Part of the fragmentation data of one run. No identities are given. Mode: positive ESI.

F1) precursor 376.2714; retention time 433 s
strong (>30%): 121.068 339.218 358.296 340.308 266.254 292.121 95.080 207.213 369.014 264.928 335.180 133.086 233.018 244.150

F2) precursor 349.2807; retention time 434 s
strong (>30%): 123.080 293.213
medium (5-30%): 322.335 121.099 124.087 179.150 138.101 343.285 293.179 331.228 307.260 135.081 289.243 257.102

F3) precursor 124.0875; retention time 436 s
strong (>30%): 124.087
weak (<5%): 107.059

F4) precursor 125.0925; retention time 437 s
strong (>30%): 116.976 84.888 83.064

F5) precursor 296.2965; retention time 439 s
strong (>30%): 296.295
medium (5-30%): 109.104 125.142 79.050 158.964 279.242 257.249 195.115 261.218 97.104 226.945 114.088 275.260 111.111

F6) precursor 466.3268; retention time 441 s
strong (>30%): 466.326 294.314
medium (5-30%): 205.100 295.335 242.290 146.061 293.921 111.078 377.260 164.097 312.329 369.220 133.086 194.939

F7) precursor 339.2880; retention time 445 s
strong (>30%): 339.288 337.106
medium (5-30%): 337.271

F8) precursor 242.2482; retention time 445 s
strong (>30%): 242.251
medium (5-30%): 84.084 201.098 85.103 154.064 231.096 139.058 132.006

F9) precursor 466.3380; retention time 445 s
strong (>30%): 294.317 312.319 188.071 464.318 295.312
medium (5-30%): 84.062 340.308 289.253 343.166 159.094 449.143 109.099 146.064 185.062

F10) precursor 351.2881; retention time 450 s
strong (>30%): 351.286
medium (5-30%): 349.166 349.198 349.266 184.073 219.102 137.135 230.116 81.071 217.195 244.108 222.077
weak (<5%): 99.077 127.099

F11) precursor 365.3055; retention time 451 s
strong (>30%): 365.303
medium (5-30%): 363.295 90.980 169.026 340.733 118.098 295.308 229.146 94.073
weak (<5%): 116.988 225.005 173.004 122.029 123.045

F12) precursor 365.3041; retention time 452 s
strong (>30%): 365.303
medium (5-30%): 363.289
weak (<5%): 289.247 319.158 112.112 296.341 307.122 223.091 170.032 195.088 318.656 361.432

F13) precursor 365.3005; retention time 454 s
strong (>30%): 365.306
medium (5-30%): 177.005 175.109 346.207 267.128 363.207 281.829 213.160 168.027 226.952 159.120
weak (<5%): 238.080

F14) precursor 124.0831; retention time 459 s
strong (>30%): 94.953

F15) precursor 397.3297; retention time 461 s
strong (>30%): 397.333
medium (5-30%): 133.103 132.102 336.299 378.784 206.895 351.339 393.212 162.909 86.096 113.036 144.084 245.210 310.966

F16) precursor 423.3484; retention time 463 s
strong (>30%): 423.346
medium (5-30%): 408.384 242.283 421.221 357.870 203.133 273.250 184.133 229.191 363.164 416.024 193.010 144.103 176.155

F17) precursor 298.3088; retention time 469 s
strong (>30%): 298.310 256.265
weak (<5%): 184.893 109.101 177.104 190.124 85.031 271.991 181.064 130.079 259.040 282.280 251.917 144.137

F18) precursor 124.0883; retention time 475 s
strong (>30%): 124.087
weak (<5%): 107.067 116.969 83.061

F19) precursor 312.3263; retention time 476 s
strong (>30%): 312.324
medium (5-30%): 310.311 88.076 149.057
weak (<5%): 271.279 126.915 265.098 179.109 235.124 111.083 190.165 233.959 76.040 184.893

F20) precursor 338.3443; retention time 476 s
strong (>30%): 338.342
medium (5-30%): 298.311 97.103 169.036 174.102 231.105 80.949 335.144 236.126 125.132 300.789 336.207 269.260 294.997

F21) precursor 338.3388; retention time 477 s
strong (>30%): 80.950 335.992 158.965 294.135 202.166 156.138 333.832 81.071 239.202 270.956 336.231 195.006 291.866 111.117

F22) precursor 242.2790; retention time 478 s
strong (>30%): 213.079 113.134 161.080 85.099 165.091 126.024

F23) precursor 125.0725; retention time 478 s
strong (>30%): 116.971 83.060 85.037

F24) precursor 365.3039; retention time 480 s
strong (>30%): 365.300
medium (5-30%): 226.948 90.979 107.963 307.296 175.133 84.080 158.964 245.855 140.072 202.867 348.798 221.080
weak (<5%): 128.958

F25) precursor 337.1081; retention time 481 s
strong (>30%): 337.104
medium (5-30%): 83.086
weak (<5%): 206.891 210.083 179.109 113.135 280.126 85.101 198.863 300.817 220.908 328.886 214.079 311.022

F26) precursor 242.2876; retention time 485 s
strong (>30%): 242.285
weak (<5%): 163.116 184.910 134.957 228.144 184.884 159.953 126.025 199.111 228.172

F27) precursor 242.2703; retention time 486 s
strong (>30%): 184.889 138.907 174.974 85.101 225.181 207.112 238.875

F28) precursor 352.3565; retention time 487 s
strong (>30%): 352.358 331.303
medium (5-30%): 117.078 204.858 226.222 226.953 268.262 135.120 293.181 313.284 331.092 77.010 164.998 99.063

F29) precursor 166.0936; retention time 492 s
strong (>30%): 124.087 166.097
medium (5-30%): 120.079 125.096 80.948 123.100 106.064
weak (<5%): 160.981 148.086

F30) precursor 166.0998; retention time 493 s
strong (>30%): 166.097 124.085
medium (5-30%): 84.048 139.080 148.084 125.066 107.051

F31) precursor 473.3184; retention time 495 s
strong (>30%): 361.193 473.317 417.252 249.064 305.130
medium (5-30%): 362.197 306.128 173.034 200.953 471.333 413.269 418.259 307.136 363.204

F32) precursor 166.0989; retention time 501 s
strong (>30%): 166.098 124.087
medium (5-30%): 148.085 83.064 120.077
weak (<5%): 155.981 84.080 149.109 108.085 121.077 125.083 139.065

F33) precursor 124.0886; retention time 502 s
strong (>30%): 124.087
weak (<5%): 83.060 115.965 96.082 84.060

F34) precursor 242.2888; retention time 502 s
strong (>30%): 242.286
medium (5-30%): 184.888 171.097 125.029
weak (<5%): 227.176 199.107 184.038 210.880 219.977

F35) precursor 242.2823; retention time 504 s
strong (>30%): 242.282
medium (5-30%): 228.897 182.896 184.885 219.884
weak (<5%): 96.049 107.966 103.074

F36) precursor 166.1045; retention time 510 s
strong (>30%): 124.087
medium (5-30%): 84.046 125.086 136.079 120.079 110.060 151.010 124.058
weak (<5%): 149.072

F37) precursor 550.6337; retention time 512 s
strong (>30%): 550.629
medium (5-30%): 298.348
weak (<5%): 296.263 117.093 115.075 548.618 215.148 384.743 546.832 87.046 216.923 548.363 211.125 184.887

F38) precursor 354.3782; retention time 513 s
strong (>30%): 354.376
medium (5-30%): 284.289 216.922 90.978 284.817 352.348 227.214 208.200 267.906 131.973 167.139 208.103 281.096 316.018

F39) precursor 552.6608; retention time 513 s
strong (>30%): 550.629
medium (5-30%): 550.707 551.035 550.555 298.348
weak (<5%): 296.331 299.353

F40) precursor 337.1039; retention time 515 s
strong (>30%): 337.102
weak (<5%): 335.211 254.236 80.950 184.096 317.291 335.159 269.865 181.087 142.117 285.115 262.190 220.072 256.261

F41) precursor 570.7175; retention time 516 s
strong (>30%): 570.719
medium (5-30%): 186.126 427.256 261.058 337.722 567.291 311.290 470.504 222.214 244.160 247.102 382.767 525.334 499.369

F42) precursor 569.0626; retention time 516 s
strong (>30%): 300.296 282.280 184.888 353.796 143.015 234.177 87.045 508.955 122.934 186.124 567.370 404.986 474.743 97.103

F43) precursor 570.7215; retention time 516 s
strong (>30%): 570.718
medium (5-30%): 568.573 300.289
weak (<5%): 87.046 292.225 302.208 267.179 264.274 144.044 267.836 342.749 542.301 172.003 82.945

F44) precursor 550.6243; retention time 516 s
strong (>30%): 550.628
medium (5-30%): 298.348
weak (<5%): 184.890 175.133 536.891 162.910 299.343 548.507 296.253 402.733 90.976 144.098 272.135 285.824

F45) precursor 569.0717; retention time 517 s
strong (>30%): 162.908 566.573 310.311 524.727 186.124 248.160 282.280 402.881 157.105 360.756 378.840 444.047 544.378 97.102

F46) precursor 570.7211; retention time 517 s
strong (>30%): 570.722
medium (5-30%): 175.132 568.567 157.104 244.165 529.354
weak (<5%): 546.424 190.899 539.805 300.287 117.091 302.698 291.232 233.176

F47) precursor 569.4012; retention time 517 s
strong (>30%): 117.090 186.124 283.281 497.271 215.138 233.174 282.283 284.814 81.034 184.886 244.165 201.863 358.809 443.141

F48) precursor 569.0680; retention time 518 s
strong (>30%): 215.142 184.889 186.123 264.270 234.173 389.258 233.172 505.375 566.517 190.899 532.349 503.301 354.792 132.988

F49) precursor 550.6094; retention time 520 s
strong (>30%): 298.347 190.905
medium (5-30%): 117.088 364.246 387.106 253.986 296.330 302.809 119.840 108.085 299.352 547.441 191.184 511.783

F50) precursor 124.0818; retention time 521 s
strong (>30%): 83.062 107.060

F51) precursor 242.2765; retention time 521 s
strong (>30%): 85.106 201.088 117.958 121.073 175.955 139.986 213.978 202.134

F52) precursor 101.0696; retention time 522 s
strong (>30%): 101.072
medium (5-30%): 98.010 89.004
weak (<5%): 97.010

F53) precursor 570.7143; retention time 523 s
strong (>30%): 570.719
weak (<5%): 312.322 568.556 87.041 184.886 325.231 552.989 567.867 467.816 526.346 182.880 345.751 549.447 426.261

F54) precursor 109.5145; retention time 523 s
strong (>30%): 97.009 106.015 88.009

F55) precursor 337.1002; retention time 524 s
strong (>30%): 337.103
medium (5-30%): 335.213
weak (<5%): 170.043 292.055 135.003 273.943 123.045 218.997 334.970 256.257

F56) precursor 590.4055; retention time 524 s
strong (>30%): 590.403 587.551 588.558
medium (5-30%): 258.899 310.311 357.152 233.174 412.808 265.280 505.313 555.041 95.086 215.149 573.113

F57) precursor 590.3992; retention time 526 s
strong (>30%): 590.401 587.551
medium (5-30%): 588.549 576.567 588.394
weak (<5%): 248.162 175.129 310.311 252.874 587.444 284.808 117.092 282.284 335.264

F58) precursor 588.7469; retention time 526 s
strong (>30%): 117.092 81.032 343.162 413.976 586.393 216.937 291.223 351.225 372.248 99.081 248.162 524.315 554.073 302.207

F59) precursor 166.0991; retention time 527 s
strong (>30%): 166.097 124.086
medium (5-30%): 125.080 148.085
weak (<5%): 84.047 124.052 149.072 107.065 84.080

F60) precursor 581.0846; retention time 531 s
strong (>30%): 117.091 215.144 81.032
medium (5-30%): 99.083 175.133 244.162 233.172 389.261 227.811 247.832 438.277 273.187 284.298 291.184

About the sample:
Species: Homo sapiens
MS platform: impact
Study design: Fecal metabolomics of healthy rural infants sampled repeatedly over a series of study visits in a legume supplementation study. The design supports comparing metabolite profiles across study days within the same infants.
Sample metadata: method: C18 reverse phase, ESI positive, Maxis Impact HD; material: feces; extract: ethanol-water (9:1); clinical group: healthy; time: day 6
Dataset: Malawi Legume Study
Keywords: Stool, metabolomics
MassIVE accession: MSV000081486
